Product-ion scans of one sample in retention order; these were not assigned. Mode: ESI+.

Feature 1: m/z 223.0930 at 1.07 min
{"MZ": [85.0259,111.0793,115.0425,147.0815,153.0559,154.9404,169.8913,179.0726,182.0827,193.0854,194.0507,194.9551,207.0666,207.0989,207.1348,223.0954], "height": [0.06,0.05,0.04,0.07,0.05,0.04,0.06,0.05,0.04,0.06,0.05,0.06,0.05,0.06,0.05,1.00]}

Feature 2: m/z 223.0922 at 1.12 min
{"MZ": [87.0455,93.0710,107.0698,111.0809,128.0724,131.0482,133.9889,134.0907,137.1268,138.0547,145.0521,147.1075,161.1098,163.0769,170.0231,178.1346,179.0671,181.0797,186.0222,195.1380,200.0537,200.9761,202.0883,204.1431,207.1293,217.0703,223.0922], "height": [0.04,0.04,0.04,0.04,0.05,0.04,0.05,0.04,0.03,0.05,0.06,0.05,0.03,0.03,0.04,0.04,0.06,0.06,0.05,0.04,0.04,0.04,0.05,0.03,0.04,0.05,1.00]}

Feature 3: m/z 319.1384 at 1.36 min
{"MZ": [83.0559,87.0471,112.0797,113.0223,113.0719,135.0476,139.0383,143.1075,144.0039,151.0942,158.1129,159.0907,175.0465,177.0573,181.1287,189.0916,199.0637,214.0614,245.1193,255.0238,258.2976,264.1075,265.1346,269.0362,271.0884,277.2551,288.0610,293.0199,300.1163,303.1437,304.1324,319.1373], "height": [0.07,0.10,0.06,0.07,0.09,0.11,0.10,0.06,0.06,0.08,0.07,0.07,0.09,0.07,0.08,0.09,0.06,0.07,0.06,0.06,0.05,0.06,0.10,0.06,0.09,0.06,0.09,0.07,0.07,0.15,0.07,1.00]}

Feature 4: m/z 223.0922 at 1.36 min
{"MZ": [87.0420,148.1178,148.9791,155.0266,163.0662,169.0330,169.0897,177.0904,179.1263,189.0355,193.0496,193.0981,197.9818,205.0390,205.0874,206.0733,209.0224,215.0682,216.9653,223.0934], "height": [0.03,0.02,0.03,0.03,0.02,0.03,0.03,0.02,0.02,0.02,0.03,0.02,0.02,0.03,0.02,0.02,0.02,0.02,0.02,1.00]}

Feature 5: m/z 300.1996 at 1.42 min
{"MZ": [84.9601,89.0620,107.0876,109.0638,116.0703,123.0316,129.0556,133.0850,133.8297,133.9598,137.0630,147.0728,151.0745,169.0473,183.1001,186.1080,194.0187,195.1244,197.1111,219.1008,221.0315,221.0555,221.1401,221.9183,222.0805,227.1461,242.0925,251.1211,253.1220,265.1795,268.1224,274.1896,275.0792,277.0877,283.1738,284.1906], "height": [0.06,0.05,0.08,0.05,0.10,0.06,0.06,0.29,0.06,0.08,0.15,0.05,0.06,0.06,0.09,0.06,0.05,0.05,0.06,0.05,0.08,0.05,0.09,0.06,0.06,0.06,0.05,0.05,0.10,0.05,0.06,0.05,0.06,0.06,1.00,0.14]}

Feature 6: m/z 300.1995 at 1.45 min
{"MZ": [87.0427,89.0595,90.0629,115.0758,125.0660,133.0830,134.0930,137.0586,138.0559,141.0984,147.0471,156.0909,169.0825,177.1094,178.1107,183.0533,191.0708,195.1147,197.0795,199.0356,203.0495,204.1041,208.0839,221.1458,239.1472,242.1026,245.1596,259.0431,281.0236,282.1667,283.1042,283.1753,283.2410,284.1664,285.0744,298.1592], "height": [0.03,0.12,0.03,0.04,0.04,0.16,0.07,0.09,0.03,0.05,0.03,0.05,0.05,0.29,0.03,0.03,0.04,0.06,0.04,0.03,0.05,0.04,0.04,0.03,0.06,0.04,0.04,0.03,0.03,0.04,0.04,1.00,0.03,0.07,0.04,0.06]}

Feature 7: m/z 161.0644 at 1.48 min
{"MZ": [107.0873,115.0159,116.0040,131.9718,135.0404,138.0409,139.0323,139.0501,147.0476,159.0545,161.0641], "height": [0.06,0.09,0.07,0.07,0.06,0.22,0.08,0.09,0.21,0.09,1.00]}

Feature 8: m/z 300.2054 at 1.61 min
{"MZ": [89.0605,90.0654,100.0751,116.0727,129.0169,133.0860,137.0572,138.0618,139.0383,139.0725,154.0869,169.0177,177.0475,177.1131,195.1273,198.9582,211.1250,225.0993,229.0381,239.1550,241.0909,243.0192,249.1099,268.0734,269.1350,273.1331,277.0544,277.0782,279.1427,282.1272,282.1639,283.1248,283.1742,284.1815,285.2633,290.0276], "height": [0.05,0.08,0.03,0.03,0.04,0.31,0.22,0.03,0.03,0.03,0.03,0.03,0.04,0.11,0.03,0.04,0.03,0.05,0.03,0.05,0.04,0.03,0.04,0.05,0.03,0.03,0.03,0.05,0.04,0.04,0.03,0.03,1.00,0.08,0.05,0.03]}

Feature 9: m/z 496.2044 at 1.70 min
{"MZ": [93.0657,125.0587,133.0504,139.0361,149.0680,150.0750,153.0563,154.0665,155.0330,158.9874,166.0605,170.0561,177.0532,185.0803,186.0857,193.0632,195.0280,219.0663,221.0780,223.1109,238.1078,251.0793,280.0204,281.0983,282.1452,283.1472,289.0810,295.1153,297.1328,299.1157,317.0863,327.0731,347.1384,381.0731,398.0796,424.1804], "height": [0.03,0.10,0.04,0.02,0.03,0.03,0.07,0.05,0.04,0.02,0.02,0.13,0.03,1.00,0.04,0.02,0.02,0.04,0.04,0.03,0.02,0.03,0.02,0.05,0.03,0.02,0.02,0.02,0.02,0.04,0.04,0.03,0.06,0.02,0.02,0.02]}

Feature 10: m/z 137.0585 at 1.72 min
{"MZ": [79.0532,97.0336,122.0337,135.0431,137.0588], "height": [0.06,0.09,0.06,0.15,1.00]}

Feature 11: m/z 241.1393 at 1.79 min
{"MZ": [78.9679,98.9757,99.0482,102.0893,114.0692,123.0837,129.0953,130.0446,134.1064,137.0578,142.1347,147.0793,149.0961,154.9998,165.0782,167.0715,167.9555,180.1313,181.0858,182.0338,182.0901,183.0869,191.0340,195.0255,205.1191,210.0337,211.0576,219.9729,224.0976,227.0514,238.7804,241.1414], "height": [0.05,0.10,0.06,0.09,0.07,0.08,0.08,0.07,0.08,0.06,0.06,0.06,0.18,0.05,0.05,0.10,0.08,0.05,0.22,0.05,0.06,0.05,0.09,0.07,0.09,0.12,0.07,0.06,0.05,0.07,0.10,1.00]}

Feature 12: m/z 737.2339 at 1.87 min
{"MZ": [87.0447,111.0801,115.0355,139.0248,153.0567,155.0315,168.0775,179.0336,185.0104,185.0795,186.0886,197.0764,217.1340,219.0223,249.1042,268.0724,273.0464,277.0706,293.0932,311.1499,333.2059,363.6715,419.1526,427.0863,435.8310,475.1500,498.1472,498.2584,498.5877,498.6509,499.1387,501.0974,501.1578,517.1204,518.6152,535.1219], "height": [0.10,0.05,0.06,0.05,0.06,0.04,0.05,0.04,0.07,0.38,0.05,0.08,0.04,0.05,0.04,0.08,0.04,0.04,0.05,0.05,0.04,0.04,0.06,0.06,0.06,0.05,1.00,0.08,0.05,0.45,0.12,0.06,0.11,0.06,0.05,0.08]}

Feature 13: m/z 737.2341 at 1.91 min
{"MZ": [141.0558,155.0317,159.9965,181.0439,185.0790,190.1315,198.0831,202.0521,221.0796,223.0503,237.0211,259.0623,268.0743,283.0423,295.0500,315.0922,348.1480,351.0584,351.1066,403.0845,427.1076,437.0960,445.1028,453.1335,498.1480,498.6541,499.1516,500.1562,501.1508,502.1676,517.1238,535.1324,585.1511,624.7077,695.1888,737.2445], "height": [0.06,0.06,0.04,0.06,0.23,0.05,0.06,0.06,0.05,0.07,0.06,0.09,0.09,0.06,0.06,0.08,0.05,0.08,0.07,0.08,0.05,0.05,0.09,0.08,1.00,0.67,0.34,0.08,0.19,0.17,0.15,0.08,0.07,0.05,0.05,0.08]}

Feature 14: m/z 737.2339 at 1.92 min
{"MZ": [116.0435,185.0790,204.0997,213.1138,214.0829,233.0794,235.0708,259.2896,268.0692,269.0978,272.0259,274.0421,287.0547,301.0580,313.0593,315.0928,355.1564,360.1825,369.0750,371.1167,403.0816,403.1277,406.1328,407.1093,479.1882,497.1789,498.1515,498.2039,498.7080,499.1500,500.1291,501.1519,501.1897,502.1660,513.1542,517.1231], "height": [0.04,0.14,0.03,0.05,0.03,0.03,0.07,0.03,0.09,0.04,0.04,0.04,0.04,0.05,0.04,0.04,0.04,0.04,0.03,0.05,0.05,0.04,0.05,0.08,0.05,0.05,1.00,0.05,0.05,0.12,0.05,0.17,0.05,0.04,0.04,0.15]}

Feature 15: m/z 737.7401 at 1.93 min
{"MZ": [110.0315,145.0504,170.0584,185.0805,196.0414,201.0033,208.1081,223.0525,259.0645,260.1420,262.1639,268.0486,281.0981,312.7618,351.1001,363.1068,373.0799,403.1003,406.0291,409.0156,496.1342,497.5482,498.1490,498.6515,498.7599,499.1514,499.6617,500.1449,501.1503,517.0789,517.1257,520.1330,535.1203,559.6899,718.7944,734.3726], "height": [0.06,0.09,0.07,0.32,0.07,0.05,0.05,0.05,0.09,0.09,0.11,0.06,0.07,0.05,0.16,0.05,0.07,0.08,0.05,0.05,0.05,0.07,1.00,0.76,0.06,0.26,0.07,0.09,0.14,0.07,0.14,0.05,0.05,0.09,0.06,0.06]}

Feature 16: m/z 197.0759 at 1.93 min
{"MZ": [75.0356,109.0640,113.0572,121.0447,123.0448,125.0576,134.1161,139.0524,140.0477,149.0488,151.0386,151.1131,152.0459,152.9867,154.0559,155.0726,163.0609,165.0471,167.0345,167.0668,173.0720,174.0322,174.9702,179.0686,179.1024,180.0677,182.0543], "height": [0.04,0.05,0.03,0.03,0.04,0.06,0.03,0.04,0.12,0.04,1.00,0.03,0.11,0.05,0.03,0.04,0.04,0.07,0.06,0.03,0.05,0.03,0.04,0.30,0.05,0.04,0.06]}

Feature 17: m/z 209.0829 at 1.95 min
{"MZ": [79.0554,99.0406,121.0162,121.0685,122.0363,125.0985,131.0865,135.0397,149.0967,151.0754,151.1137,164.0756,165.0492,165.1338,166.0707,175.0894,178.0628,179.0307,179.1084,181.0325,181.0838,181.1330,187.0651,190.1169,190.1308,192.0723,192.1020,193.0997,194.0492,209.0804], "height": [0.05,0.10,0.05,0.05,0.04,0.05,0.04,0.05,0.07,0.06,0.12,0.04,0.05,0.10,0.05,0.05,0.19,0.10,0.04,0.05,0.05,0.08,0.04,0.05,0.06,0.07,0.05,0.05,0.09,1.00]}

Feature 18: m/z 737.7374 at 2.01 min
{"MZ": [153.0599,169.0584,185.0073,185.0800,223.0558,233.0516,263.1482,269.0697,295.1082,297.1286,316.0717,317.1212,329.1269,351.0484,351.1010,365.0542,387.1132,432.1257,497.1398,498.1494,498.6513,498.7278,499.1460,501.1514,502.3079,517.1254,517.6116], "height": [0.04,0.02,0.02,0.16,0.04,0.02,0.02,0.03,0.02,0.02,0.03,0.02,0.02,0.03,0.06,0.02,0.04,0.03,0.02,1.00,0.36,0.03,0.15,0.10,0.02,0.10,0.03]}

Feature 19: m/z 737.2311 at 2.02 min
{"MZ": [125.0631,167.0670,180.1437,184.0356,185.0768,223.0515,227.0904,244.0551,249.0689,259.0620,268.0717,271.0430,285.0424,323.0652,347.0549,397.1499,403.1000,405.1042,406.1025,451.0909,452.1923,453.1315,474.1335,489.1337,498.1476,499.1040,499.1497,501.1560,502.1581,517.1289,535.0956,535.1334,551.8475,565.3000,591.1185,607.0997], "height": [0.07,0.05,0.06,0.08,0.17,0.05,0.09,0.05,0.05,0.09,0.14,0.06,0.06,0.05,0.05,0.09,0.15,0.05,0.07,0.08,0.05,0.10,0.05,0.05,1.00,0.05,0.08,0.06,0.09,0.15,0.08,0.07,0.05,0.06,0.05,0.05]}

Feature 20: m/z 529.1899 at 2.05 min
{"MZ": [105.0708,127.0373,129.0723,167.0766,205.0621,206.0512,211.0717,231.0654,235.0970,241.1501,243.0798,246.0911,247.1081,251.0680,252.1027,267.1155,271.0334,283.1449,303.1104,311.1407,315.1212,316.1362,317.0820,334.1632,347.1263,348.1463,351.2255,385.2502,388.6576,397.1454,415.9403,448.1819,467.1561,490.7269,527.2224,529.1916], "height": [0.03,0.03,0.03,0.03,0.03,0.03,0.11,0.03,0.06,0.03,0.06,0.03,0.04,0.05,0.04,0.03,0.06,0.04,0.04,0.03,0.04,0.03,0.18,0.03,0.03,0.04,0.05,0.03,0.03,0.06,0.04,0.04,0.03,0.04,0.03,1.00]}

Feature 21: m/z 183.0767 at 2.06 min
{"MZ": [85.0322,97.9674,99.0834,100.0850,111.0791,124.9911,134.0407,138.0895,139.0766,141.0936,141.9499,145.0214,148.0538,150.0505,155.0194,155.1122,160.0480,161.0097,161.0624,162.0208,163.0285,165.0529,166.0455,179.0722,179.1084,180.0664,181.0367,183.0762], "height": [0.03,0.02,0.06,0.03,0.03,0.03,0.03,0.02,0.03,0.02,0.04,0.04,0.04,0.04,0.06,0.03,0.03,0.02,0.36,0.03,0.03,0.02,0.03,0.06,0.03,0.02,0.05,1.00]}

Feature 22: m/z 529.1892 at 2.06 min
{"MZ": [109.1030,152.0708,153.0591,154.1225,155.1079,159.0719,167.1188,172.0034,187.1073,192.0760,208.0450,211.1254,215.1551,246.1686,251.1262,259.0828,269.1116,271.0314,275.3198,297.1280,299.1125,301.0877,303.1139,307.1068,311.1246,313.0369,317.0863,327.1772,343.1444,389.0523,394.0859,396.1828,407.1517,439.1653,517.7300,529.1900], "height": [0.02,0.02,0.03,0.02,0.02,0.02,0.02,0.03,0.03,0.03,0.04,0.02,0.03,0.02,0.06,0.02,0.03,0.04,0.03,0.03,0.04,0.03,0.03,0.03,0.02,0.02,0.07,0.03,0.03,0.03,0.02,0.03,0.03,0.03,0.03,1.00]}

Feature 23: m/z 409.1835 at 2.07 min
{"MZ": [115.0436,165.0943,178.0657,184.0790,201.1187,207.0534,209.0747,216.9277,219.0980,221.0775,222.1200,223.0962,231.1368,233.0619,237.0252,238.0738,241.1271,249.0747,251.1235,254.0895,263.1486,267.1216,293.1031,321.1234,322.1105,341.1313,346.6986,362.1595,365.1484,368.1865,368.2266,369.0639,391.1922,393.0312,407.1917,409.1844], "height": [0.02,0.02,0.02,0.02,0.02,0.02,0.02,0.02,0.02,0.03,0.02,0.04,0.02,0.02,0.02,0.02,0.02,0.02,0.03,0.02,0.03,0.03,0.02,0.03,0.02,0.02,0.02,0.02,0.12,0.02,0.03,0.02,0.04,0.02,0.07,1.00]}

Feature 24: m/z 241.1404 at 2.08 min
{"MZ": [88.0383,99.0438,105.0742,109.0664,110.0592,116.0582,119.0837,121.0656,125.0340,126.0253,126.0459,132.0997,134.0976,137.1029,153.0965,162.0790,163.0326,163.0733,176.0768,180.1012,182.0935,189.0863,189.1249,191.0125,194.0792,194.1263,195.1205,206.1396,207.1301,219.0247,223.1059,223.1277,225.0977,241.1384], "height": [0.05,0.07,0.05,0.06,0.05,0.04,0.06,0.05,0.05,0.07,0.05,0.06,0.09,0.09,0.04,0.05,0.07,0.05,0.07,0.07,0.06,0.07,0.04,0.05,0.08,0.09,0.04,0.06,0.07,0.05,0.07,0.05,0.08,1.00]}

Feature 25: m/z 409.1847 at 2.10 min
{"MZ": [89.0606,102.0567,113.0731,115.0620,118.0792,133.0615,133.0835,153.0557,163.1107,164.1089,175.0403,177.0605,191.0634,201.0754,203.0505,207.0574,209.0773,214.1112,221.0764,223.0818,225.1037,241.1388,256.7365,260.1255,262.1239,263.1168,282.1725,324.2047,338.2054,368.2276,371.2080,391.1916,392.1833,398.6898,407.1857,409.1860], "height": [0.03,0.02,0.02,0.03,0.02,0.02,0.02,0.02,0.03,0.02,0.02,0.03,0.02,0.02,0.03,0.02,0.07,0.02,0.04,0.02,0.03,0.05,0.02,0.02,0.03,0.03,0.02,0.02,0.02,0.08,0.02,0.07,0.02,0.02,0.18,1.00]}

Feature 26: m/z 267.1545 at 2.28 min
{"MZ": [109.0561,112.0762,112.9910,127.0679,128.0634,129.0666,130.0438,130.1029,143.0883,148.0861,150.0609,158.0669,159.0771,161.0624,162.0966,165.1287,176.0996,182.1142,185.0748,188.1124,189.1261,204.0864,205.1219,207.0223,209.0849,220.1186,222.1696,232.1437,245.0738,249.1129,250.1187,253.0447,254.0820,259.0732,265.1751,267.1562], "height": [0.06,0.05,0.05,0.04,0.11,0.06,0.05,0.08,0.08,0.04,0.07,0.06,0.05,0.05,0.04,0.05,0.05,0.06,0.06,0.14,0.05,0.05,0.05,0.05,0.23,0.06,0.07,0.04,0.05,0.21,0.05,0.06,0.07,0.07,0.05,1.00]}

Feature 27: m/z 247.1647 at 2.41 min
{"MZ": [83.0854,85.0416,87.0422,93.0676,95.0795,106.0866,107.0856,115.0498,118.0777,129.0477,132.0283,133.0627,135.0705,139.0658,143.0880,149.0937,151.0380,155.0606,162.0553,166.0388,169.0867,172.1323,173.1338,175.0340,175.0991,182.1552,184.0709,189.1068,204.0723,207.0618,212.9452,213.1147,229.1156,230.1478,247.1670], "height": [0.06,0.06,0.05,0.04,0.05,0.05,0.05,0.07,0.08,0.04,0.05,0.03,0.05,0.04,0.04,0.11,0.04,0.05,0.05,0.04,0.05,0.05,0.05,0.04,0.08,0.04,0.03,0.05,0.05,0.04,0.03,0.08,0.06,0.04,1.00]}

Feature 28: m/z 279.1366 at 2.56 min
{"MZ": [84.0805,108.0523,113.1007,121.0564,125.0139,131.0483,136.0628,136.0840,143.0855,145.0706,147.1025,151.0340,152.0532,157.0994,162.1209,179.0783,185.1076,186.0596,199.0332,199.0749,207.0648,208.0918,209.0761,211.0807,225.0925,237.0281,237.0932,238.0911,243.1579,258.0874,263.1515,267.0846,270.0818,270.1149,277.1447,279.1364], "height": [0.11,0.10,0.12,0.12,0.10,0.10,0.13,0.11,0.10,0.12,0.10,0.10,0.15,0.19,0.11,0.12,0.12,0.12,0.11,0.12,0.10,0.10,0.15,0.15,0.25,0.10,0.24,0.12,0.12,0.10,0.17,0.18,0.11,0.10,0.13,1.00]}

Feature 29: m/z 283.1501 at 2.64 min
{"MZ": [83.0495,96.0885,100.0483,101.0617,117.0682,122.0685,123.0403,123.0815,124.0442,133.0889,145.1039,151.0066,151.0381,153.0903,156.0120,161.1045,165.0915,166.0909,167.0677,175.1101,187.1088,199.0944,206.0938,207.1008,225.1088,225.1409,235.0637,251.1264,264.1256,264.1517,265.1435,266.1745,267.1735,277.1389,281.1443,283.1493], "height": [0.13,0.06,0.07,0.07,0.09,0.07,0.83,0.07,0.13,0.08,0.10,0.06,0.10,0.11,0.23,0.12,0.12,0.07,0.14,0.15,0.06,0.07,0.09,0.18,0.24,0.08,0.07,0.08,0.10,0.07,0.27,0.07,0.14,0.07,0.18,1.00]}

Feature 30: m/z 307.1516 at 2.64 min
{"MZ": [122.0966,125.0391,132.0768,146.0932,148.0623,153.0870,165.0456,169.0636,172.0860,177.1609,181.0423,183.0489,187.0760,189.0523,211.1045,218.1037,220.0783,225.0405,229.1093,235.0754,238.0731,245.1150,249.1051,252.2088,263.1214,270.1781,272.1501,273.1153,287.1769,289.1409,290.1480,298.0865,304.2122,305.1344,305.1825,307.1523], "height": [0.04,0.05,0.04,0.09,0.05,0.04,0.04,0.05,0.05,0.04,0.05,0.04,0.04,0.06,0.05,0.04,0.05,0.04,0.04,0.04,0.06,0.05,0.07,0.04,0.04,0.04,0.04,0.04,0.04,0.08,0.04,0.05,0.05,0.09,0.06,1.00]}
